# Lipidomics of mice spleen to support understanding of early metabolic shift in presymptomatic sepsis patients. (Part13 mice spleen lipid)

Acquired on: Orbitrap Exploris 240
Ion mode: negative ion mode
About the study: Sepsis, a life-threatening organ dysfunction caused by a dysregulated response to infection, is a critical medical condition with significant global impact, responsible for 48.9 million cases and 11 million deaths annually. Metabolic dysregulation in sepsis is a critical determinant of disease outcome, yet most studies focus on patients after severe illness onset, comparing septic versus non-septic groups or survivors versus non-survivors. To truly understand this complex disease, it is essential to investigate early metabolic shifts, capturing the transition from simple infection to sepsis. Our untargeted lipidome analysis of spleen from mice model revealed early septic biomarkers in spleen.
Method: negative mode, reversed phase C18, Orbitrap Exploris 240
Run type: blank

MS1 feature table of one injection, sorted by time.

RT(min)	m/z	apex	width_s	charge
21.01	692.790	4.7e4	5	-
21.01	569.846	3.9e4	17	-
21.01	709.836	3.8e4	8	-
21.02	707.845	5.0e4	14	-
21.03	732.815	5.4e4	5	-
21.03	1066.747	5.4e4	8	-
21.03	800.806	5.3e4	10	-
21.04	750.804	4.9e4	9	-
21.05	818.791	5.4e4	11	-
21.05	908.774	5.2e4	11	-
21.05	393.894	4.9e4	34	-
21.06	630.871	5.3e4	5	-
21.06	810.840	4.7e4	5	-
21.06	856.829	4.4e4	5	-
21.06	203.060	4.2e4	9	-
21.07	243.956	5.4e4	11	-
21.07	822.806	4.6e4	5	-
21.07	561.888	4.5e4	7	-
21.07	562.884	4.1e4	7	-
21.07	906.776	4.0e4	7	-
21.08	838.793	4.8e4	9	-
21.08	629.875	4.7e4	5	-
21.08	591.837	3.8e4	3	-
21.08	828.765	3.7e4	5	-
21.09	808.771	5.2e4	7	-
21.09	202.940	4.2e4	15	-
21.10	814.788	5.2e4	5	-
21.10	702.814	4.9e4	9	-
21.10	604.810	4.5e4	7	-
21.10	425.913	4.1e4	3	-
21.10	204.940	4.0e4	19	-
21.10	779.764	3.0e4	12	-
21.10	311.934	2.9e4	8	-
21.12	718.793	5.3e4	11	-
21.12	1006.718	3.7e4	6	-
21.12	563.833	3.3e4	14	-
21.12	606.878	3.3e4	4	-
21.12	206.942	2.8e4	9	-
21.13	631.819	5.2e4	17	-
21.13	900.760	4.5e4	9	-
21.13	910.782	4.0e4	7	-
21.13	802.753	3.4e4	5	-
21.13	870.742	3.0e4	6	-
21.14	854.769	5.0e4	8	-
21.14	201.941	3.6e4	9	-
21.14	618.846	2.8e4	5	-
21.14	568.834	2.7e4	8	-
21.15	566.839	5.0e4	11	-
21.15	326.904	3.5e4	15	-
21.15	909.723	3.4e4	6	-
21.15	400.783	2.8e4	5	-
21.15	963.728	2.3e4	4	-
21.16	968.748	4.2e4	6	-
21.16	666.781	3.2e4	7	-
21.16	537.856	3.1e4	4	-
21.17	764.784	3.7e4	13	-
21.17	509.879	3.0e4	5	-
21.18	254.924	3.8e4	16	-
21.18	790.783	3.4e4	17	-
21.18	1052.709	3.1e4	5	-
21.18	222.028	2.7e4	15	-
21.19	273.960	4.5e4	16	-
21.19	848.749	4.4e4	17	-
21.19	541.839	4.4e4	18	-
21.19	300.902	3.6e4	21	-
21.19	752.814	3.4e4	19	-
21.19	243.947	2.9e4	17	-
21.21	780.763	5.4e4	17	-
21.21	625.803	4.3e4	25	-
21.21	498.851	4.2e4	17	-
21.21	521.991	2.5e4	12	-
21.21	803.196	2.4e4	5	-
21.22	427.858	4.8e4	15	-
21.22	696.797	4.3e4	25	-
21.22	699.805	3.6e4	13	-
21.22	686.773	3.1e4	8	-
21.22	262.956	2.7e4	9	-
21.22	575.802	2.7e4	12	-
21.22	241.883	2.5e4	8	-
21.23	978.708	4.7e4	6	-
21.23	693.791	4.5e4	13	-
21.23	381.858	3.5e4	32	-
21.23	728.752	3.4e4	12	-
21.23	904.765	3.3e4	11	-
21.23	293.884	2.9e4	19	-
21.24	238.875	5.2e4	9	-
21.24	342.825	3.9e4	19	-
21.24	609.826	3.8e4	13	-
21.24	275.906	3.3e4	19	-
21.24	219.950	2.5e4	19	-
21.24	653.808	2.4e4	4	-
21.25	722.795	5.1e4	25	-
21.25	244.895	4.3e4	15	-
21.25	233.915	3.4e4	21	-
21.25	555.871	3.3e4	15	-
21.25	416.847	2.5e4	6	-
21.26	910.722	3.9e4	12	-
21.26	671.797	3.5e4	13	-
21.26	441.892	3.5e4	23	-
21.26	507.816	2.8e4	11	-
21.26	634.762	2.7e4	11	-
21.26	497.865	2.4e4	10	-
21.27	354.913	3.3e4	3	-
21.27	304.870	2.4e4	8	-
21.27	332.796	2.4e4	5	-
21.27	566.774	2.3e4	7	-
21.28	473.851	4.9e4	13	-
21.28	433.871	4.9e4	48	-
21.28	748.744	3.5e4	13	-
21.28	400.784	2.7e4	5	-
21.28	371.840	2.6e4	9	-
21.28	303.912	2.3e4	8	-
21.28	596.009	2.2e4	6	-
21.29	247.983	3.7e4	7	-
21.29	469.782	3.3e4	5	-
21.29	385.892	3.3e4	17	-
21.29	820.800	3.1e4	14	-
21.29	297.908	2.8e4	5	-
21.29	402.916	2.5e4	11	-
21.30	359.871	2.7e4	13	-
21.30	590.836	2.4e4	5	-
21.32	817.732	3.5e4	15	-
21.32	635.760	2.6e4	14	-
21.33	684.827	5.1e4	30	-
21.33	390.872	3.8e4	36	-
21.33	755.762	3.7e4	19	-
21.33	680.757	3.7e4	15	-
21.33	832.710	3.1e4	7	-
21.33	637.772	3.0e4	28	-
21.33	512.167	2.8e4	19	-
21.33	235.827	2.8e4	10	-
21.33	826.756	2.6e4	6	-
21.33	246.965	2.6e4	8	-
21.33	218.817	2.4e4	7	-
21.33	612.768	2.3e4	8	-
21.34	603.809	4.9e4	27	-
21.34	784.766	3.7e4	32	-
21.34	660.764	3.5e4	40	-
21.34	814.783	3.4e4	5	-
21.34	289.949	2.9e4	18	-
21.34	554.806	2.6e4	7	-
21.34	323.900	2.5e4	3	-
21.34	280.905	2.4e4	11	-
21.35	452.802	2.7e4	10	-
21.36	628.809	5.3e4	13	-
21.36	488.879	3.0e4	7	-
21.36	487.883	3.0e4	37	-
21.36	521.990	2.3e4	15	-
21.37	904.706	3.3e4	35	-
21.37	639.838	2.7e4	8	-
21.37	291.884	2.5e4	7	-
21.38	223.886	3.8e4	14	-
21.38	588.819	3.2e4	7	-
21.38	705.759	2.7e4	7	-
21.38	898.690	2.5e4	5	-
21.39	972.692	3.9e4	15	-
21.39	419.896	3.1e4	13	-
21.39	790.722	3.0e4	5	-
21.41	655.822	2.5e4	6	-
21.41	221.850	2.3e4	6	-
21.42	405.864	2.4e4	7	-
21.42	436.816	2.3e4	20	-
21.44	898.748	4.2e4	20	-
21.44	462.818	3.8e4	15	-
21.44	280.905	2.3e4	10	-
21.45	746.798	3.3e4	8	-
21.45	520.831	3.2e4	13	-
21.45	277.184	2.4e4	9	-
21.45	814.785	2.3e4	5	-
21.46	749.745	4.7e4	19	-
21.46	310.859	3.3e4	5	-
21.46	227.496	2.9e4	5	-
21.46	346.881	2.6e4	29	-
21.46	309.895	2.6e4	5	-
21.47	506.852	3.4e4	12	-
21.47	420.892	3.1e4	7	-
21.47	846.736	2.5e4	8	-
21.47	577.807	2.2e4	5	-
21.48	628.747	2.5e4	6	-
21.48	312.903	2.2e4	7	-
21.49	820.736	2.5e4	17	-
21.51	281.854	2.7e4	7	-
21.52	650.747	4.3e4	24	-
21.52	294.894	3.0e4	32	-
21.53	587.836	3.8e4	15	-
21.53	569.786	3.6e4	19	-
21.53	384.814	3.4e4	13	-
21.53	633.822	3.2e4	9	-
21.53	634.763	2.5e4	6	-
21.54	463.853	3.2e4	38	-
21.54	554.805	2.6e4	26	-
21.54	606.811	2.4e4	10	-
21.55	892.730	3.4e4	10	-
21.55	580.802	3.1e4	19	-
21.55	752.815	2.8e4	3	-
21.57	450.844	3.2e4	23	-
21.57	505.802	2.6e4	24	-
21.57	275.879	2.6e4	24	-
21.57	692.777	2.6e4	7	-
21.57	333.895	2.3e4	4	-
